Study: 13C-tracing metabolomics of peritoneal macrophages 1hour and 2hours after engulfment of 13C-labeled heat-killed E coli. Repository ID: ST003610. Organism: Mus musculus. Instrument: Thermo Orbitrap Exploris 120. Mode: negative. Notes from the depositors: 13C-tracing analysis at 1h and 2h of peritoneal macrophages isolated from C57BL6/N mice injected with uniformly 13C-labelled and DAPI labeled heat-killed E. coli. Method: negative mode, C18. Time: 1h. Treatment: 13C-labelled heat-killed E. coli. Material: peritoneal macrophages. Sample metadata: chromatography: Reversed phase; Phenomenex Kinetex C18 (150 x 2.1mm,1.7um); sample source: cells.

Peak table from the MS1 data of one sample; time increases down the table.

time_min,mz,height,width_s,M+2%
1.85,271.119,7.8e4,8,-
1.86,482.262,2.1e5,2,-
1.86,115.040,1.7e5,19,-
1.86,94.925,1.4e5,9,-
1.86,401.916,1.0e5,5,-
1.86,421.187,9.3e4,1,-
1.86,303.991,8.5e4,8,-
1.86,359.171,8.1e4,9,-
1.86,373.187,7.4e4,6,-
1.86,412.966,4.5e5,2,-
1.86,297.120,4.3e5,9,-
1.86,165.041,4.0e5,2,-
1.86,310.164,3.1e5,2,-
1.86,368.977,2.9e5,2,-
1.86,278.153,2.2e5,2,-
1.86,300.135,2.2e5,1,-
1.86,102.957,1.9e5,9,-
1.86,342.101,1.6e5,1,-
1.86,349.073,1.6e5,8,-
1.86,264.158,1.5e5,2,-
1.86,267.160,1.3e5,4,-
1.86,238.102,1.2e5,8,-
1.86,573.292,8.3e4,2,-
1.86,299.113,6.3e4,4,-
1.86,302.990,5.9e4,2,-
1.87,363.943,1.9e5,7,-
1.87,208.105,1.6e5,9,-
1.87,361.150,1.3e5,3,-
1.87,399.919,1.1e5,5,-
1.87,306.991,1.1e5,6,-
1.87,239.095,9.7e4,9,-
1.87,213.056,9.3e4,2,-
1.87,225.150,8.6e4,3,-
1.87,403.234,7.2e4,3,-
1.87,361.062,7.1e4,7,-
1.87,302.132,6.6e4,2,-
1.87,311.150,6.3e4,4,-
1.87,193.087,6.3e4,5,-
1.87,211.046,5.9e4,1,-
1.87,182.989,2.8e5,4,-
1.87,118.927,2.1e5,6,-
1.87,201.113,1.5e5,3,-
1.87,301.129,1.4e5,4,-
1.87,327.164,1.4e5,2,-
1.87,284.103,1.4e5,9,-
1.87,487.255,1.0e5,2,-
1.87,419.247,8.1e4,8,-
1.87,87.045,7.6e4,6,-
1.87,387.202,7.2e4,6,-
1.87,185.155,6.7e4,3,-
1.87,287.114,5.9e4,9,-
1.88,253.093,4.6e5,8,-
1.88,347.171,1.7e5,2,-
1.88,144.045,1.7e5,2,-
1.88,273.171,1.3e5,7,-
1.88,146.966,1.2e5,13,-
1.88,285.134,1.0e5,11,-
1.88,655.238,9.7e4,1,-
1.88,223.125,9.3e4,9,-
1.88,197.118,9.3e4,10,-
1.88,339.164,8.8e4,2,-
1.88,169.834,7.4e4,5,-
1.88,68.807,6.2e4,1,-
1.88,255.124,5.9e4,1,-
1.88,335.021,3.3e5,6,50
1.88,320.190,1.2e5,2,-
1.88,263.129,1.1e5,2,-
1.88,163.076,8.8e4,5,-
1.88,223.028,8.0e4,3,-
1.88,361.187,8.0e4,2,-
1.88,371.207,7.8e4,5,-
1.88,359.066,6.2e5,7,-
1.88,119.947,1.4e5,12,-
1.88,587.308,1.3e5,1,-
1.88,449.130,8.1e4,6,-
1.88,199.170,6.5e4,2,-
1.89,273.075,2.9e5,6,-
1.89,209.155,2.8e5,2,-
1.89,366.222,2.3e5,2,-
1.89,256.846,1.5e5,7,-
1.89,200.137,1.0e5,3,-
1.89,303.181,7.5e4,5,-
1.89,375.304,6.7e4,2,-
1.89,507.191,6.3e4,4,-
1.89,208.109,2.5e5,8,-
1.89,295.137,1.8e5,3,-
1.89,239.092,1.4e5,2,-
1.89,239.129,1.3e5,5,-
1.89,265.142,1.1e5,2,-
1.89,341.179,9.3e4,4,-
1.89,462.963,8.8e4,1,-
1.89,211.098,7.7e4,3,-
1.89,172.958,6.5e4,9,-
1.89,353.180,6.2e4,2,-
1.89,327.181,6.2e4,5,-
1.89,176.884,6.0e4,5,-
1.90,223.118,3.7e5,9,-
1.90,313.115,3.2e5,9,-
1.90,506.990,1.4e5,2,-
1.90,201.906,1.3e5,7,-
